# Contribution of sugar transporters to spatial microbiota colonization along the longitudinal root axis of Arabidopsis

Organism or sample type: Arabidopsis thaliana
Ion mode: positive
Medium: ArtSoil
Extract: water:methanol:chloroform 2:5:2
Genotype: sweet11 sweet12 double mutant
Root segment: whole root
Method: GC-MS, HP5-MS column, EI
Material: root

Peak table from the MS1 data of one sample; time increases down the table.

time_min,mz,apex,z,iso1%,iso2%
10.96,243.0,2.0e3,-,-,-
10.96,136.9,1.3e3,-,-,-
10.99,179.1,1.4e3,-,-,-
10.99,99.1,5.7e3,-,-,-
10.99,67.0,2.5e3,-,-,-
10.99,109.1,2.5e3,-,-,-
11.00,97.1,5.7e3,-,-,-
11.00,123.1,3.6e3,-,-,-
11.00,81.0,2.2e3,-,-,-
11.00,95.0,2.0e3,-,-,-
11.00,98.0,1.5e3,-,-,-
11.02,175.0,3.4e3,-,-,-
11.02,86.0,2.3e3,-,-,-
11.02,200.1,2.0e3,-,-,-
11.02,102.0,1.9e3,-,-,-
11.02,176.0,1.3e3,-,-,-
11.03,103.0,9.9e3,1,12,-
11.03,101.0,6.8e3,-,-,-
11.03,146.0,3.7e3,-,-,-
11.03,87.0,2.2e3,-,-,-
11.03,89.0,2.1e3,-,-,-
11.03,201.0,1.4e3,-,-,-
11.03,243.1,9.6e3,1,24,11
11.03,161.1,9.0e3,1,19,15
11.03,115.0,8.4e3,-,-,-
11.03,100.0,7.6e3,-,-,-
11.03,128.0,4.9e3,-,-,-
11.03,145.0,2.3e3,-,-,-
11.03,191.0,2.0e3,-,-,-
11.03,275.0,1.4e3,-,-,-
11.03,184.9,1.4e3,-,-,-
11.03,88.0,3.5e3,-,-,-
11.03,111.0,3.5e3,-,-,-
11.03,172.0,1.9e3,-,-,-
11.03,83.0,1.7e3,-,-,-
11.04,143.0,2.4e3,-,-,-
11.04,141.0,2.2e3,-,-,-
11.04,227.1,1.6e3,-,-,-
11.04,233.0,1.3e3,1,19,-
11.06,221.0,4.2e3,-,-,-
11.06,355.0,1.9e3,1,35,24
11.06,341.0,2.1e3,-,-,-
11.06,222.0,1.3e3,-,-,-
11.11,116.0,3.6e3,-,-,-
11.11,61.0,3.0e3,1,11,-
11.11,146.0,2.2e3,-,-,-
11.11,93.0,2.0e3,-,-,-
11.11,96.1,8.0e3,-,-,-
11.11,201.1,6.7e3,1,20,9
11.11,132.0,6.7e3,-,-,-
11.11,121.1,5.8e3,1,12,20
11.11,71.0,5.0e3,-,-,-
11.11,87.0,4.1e3,-,-,-
11.11,185.1,3.5e3,-,-,-
11.11,137.0,3.1e3,-,-,-
11.11,82.1,2.8e3,-,-,-
11.11,67.0,2.7e3,-,-,-
11.11,81.0,2.6e3,-,-,-
11.11,171.0,2.2e3,-,-,-
11.11,199.0,1.4e3,-,-,-
11.11,109.1,1.1e4,-,-,-
11.11,113.1,6.8e3,1,17,-
11.11,72.1,6.3e3,-,-,-
11.11,173.1,6.1e3,-,-,-
11.11,95.0,5.6e3,-,-,-
11.11,214.1,5.4e3,-,-,-
11.11,70.1,5.1e3,-,-,-
11.11,115.0,3.0e3,-,-,-
11.11,172.0,2.5e3,-,-,-
11.11,110.1,2.2e3,-,-,-
11.11,89.0,2.0e3,-,-,-
11.11,105.0,1.9e3,-,-,-
11.11,227.1,1.8e3,-,-,-
11.11,142.0,1.8e3,-,-,-
11.11,124.0,1.4e3,-,-,-
11.12,101.0,2.7e3,-,-,-
11.12,228.1,1.9e3,-,-,-
11.12,68.0,1.6e3,-,-,-
11.12,208.0,2.9e3,-,-,-
11.12,198.0,1.7e3,-,-,-
11.13,244.1,3.0e3,-,-,-
11.15,174.1,2.6e3,-,-,-
11.15,268.0,1.4e3,-,-,-
11.16,349.1,3.0e3,1,26,-
11.16,267.0,2.4e3,-,-,-
11.16,369.1,2.2e3,-,-,-
11.17,355.0,1.7e3,-,-,-
11.17,205.0,1.4e3,-,-,-
11.17,198.0,1.8e3,-,-,-
11.18,221.0,4.2e3,1,25,-
11.18,341.0,2.2e3,1,35,28
11.18,229.1,1.3e3,-,-,-
11.20,114.0,2.6e3,-,-,-
11.22,143.0,3.1e3,-,-,-
11.22,317.0,1.6e3,-,-,-
11.23,208.0,1.7e3,-,-,-
11.23,250.0,1.3e3,-,-,-
11.23,128.1,6.5e3,-,-,-
11.24,293.0,1.9e3,-,-,-
11.24,348.1,1.8e3,-,-,-
11.24,115.0,3.5e3,-,-,-
11.25,306.1,8.8e3,1,25,17
11.25,189.1,5.1e3,-,-,-
11.25,334.1,4.7e3,1,25,17
11.25,70.0,3.8e3,-,-,-
11.25,172.1,3.3e3,-,-,-
11.25,190.0,3.2e3,-,-,-
11.25,160.0,2.2e3,-,-,-
11.25,191.0,2.0e3,-,-,-
11.25,246.0,1.3e3,-,-,-
11.25,133.0,1.1e4,-,-,-
11.25,216.0,7.3e3,-,-,-
11.25,292.1,4.6e3,-,-,-
11.25,142.0,4.5e3,-,-,-
11.25,132.0,4.3e3,-,-,-
11.25,163.0,4.1e3,-,-,-
11.25,245.0,3.3e3,-,-,-
11.25,244.0,2.9e3,-,-,-
11.25,349.1,2.9e3,1,39,-
11.25,221.0,2.5e3,-,-,-
11.25,116.0,2.3e3,-,-,-
11.25,205.0,2.1e3,-,-,-
11.25,98.0,1.9e3,-,-,-
11.25,135.0,1.6e3,-,-,-
11.25,164.0,1.5e3,-,-,-
11.25,215.0,1.3e3,-,-,-
11.25,114.1,1.4e3,-,-,-
11.26,99.0,2.0e3,-,-,-
11.26,72.1,6.1e3,-,-,-
11.26,129.0,3.1e3,-,-,-
11.26,141.0,2.5e3,-,-,-
11.26,67.0,2.4e3,-,-,-
11.27,121.5,8.3e3,-,-,-
11.27,140.0,6.7e3,-,-,-
11.27,273.1,2.9e3,-,-,-
11.27,71.0,2.2e3,-,-,-
11.27,214.0,3.5e3,-,-,-
11.27,154.0,3.3e3,-,-,-
11.27,86.0,3.2e3,-,-,-
11.27,112.0,3.1e3,-,-,-
11.27,93.5,2.4e3,-,-,-
11.27,113.0,1.9e3,-,-,-
11.27,229.0,1.2e3,-,-,-
11.27,228.1,3.2e3,-,-,-
11.27,83.0,2.2e3,-,-,-
11.27,238.1,1.9e3,-,-,-
11.27,161.0,1.4e3,-,-,-
11.28,237.1,4.3e3,-,-,-
11.28,85.0,2.9e3,-,-,-
11.28,61.0,2.6e3,-,-,-
11.28,96.0,2.1e3,-,-,-
11.28,222.1,2.0e3,-,-,-
11.28,283.1,3.2e3,1,25,17
11.28,159.0,2.6e3,-,-,-
11.28,150.0,1.8e3,-,-,-
11.28,170.0,1.7e3,-,-,-
11.28,171.0,1.2e3,-,-,-
11.28,146.1,4.5e3,-,-,-
11.28,254.0,1.6e3,-,-,-
11.28,186.0,4.9e3,1,20,-
11.28,173.1,1.6e3,-,-,-
11.28,248.1,1.6e3,-,-,-
11.28,201.0,1.5e3,-,-,-
11.29,276.1,4.1e3,1,28,13
11.29,198.0,1.5e3,-,-,-
11.29,224.0,1.5e3,-,-,-
11.29,297.1,1.9e3,-,-,-
11.32,144.9,1.5e3,-,-,-
11.33,86.0,6.8e3,-,-,-
11.33,246.1,4.6e3,-,-,-
11.33,100.0,4.5e3,-,-,-
11.33,143.0,4.4e3,-,-,-
11.33,172.1,3.5e3,-,-,-
11.33,144.1,2.2e3,-,-,-
11.33,214.0,1.4e3,-,-,-
11.33,218.0,1.3e3,-,-,-
11.33,216.1,4.5e3,-,-,-
11.33,142.0,3.5e3,-,-,-
11.33,247.1,1.9e3,-,-,-
11.33,221.0,1.4e3,-,-,-
11.36,243.0,1.4e3,-,-,-
11.36,299.0,2.1e3,-,-,-
11.37,258.0,3.0e3,1,27,17
11.38,252.0,1.9e3,-,-,-
11.38,145.0,1.3e3,-,-,-
11.39,143.0,9.6e3,-,-,-
11.39,109.1,7.7e3,-,-,-
11.39,113.0,3.9e3,-,-,-
11.39,95.1,3.5e3,-,-,-
11.39,96.1,3.4e3,-,-,-
11.39,129.0,3.1e3,-,-,-
11.39,144.1,2.9e3,-,-,-
11.39,87.0,2.8e3,-,-,-
11.39,84.0,2.8e3,-,-,-
11.39,110.0,2.1e3,-,-,-
11.39,228.1,1.9e3,-,-,-
11.39,81.0,1.7e3,-,-,-
11.39,121.0,1.7e3,-,-,-
11.39,125.0,1.3e3,-,-,-
11.39,111.1,1.1e4,-,-,-
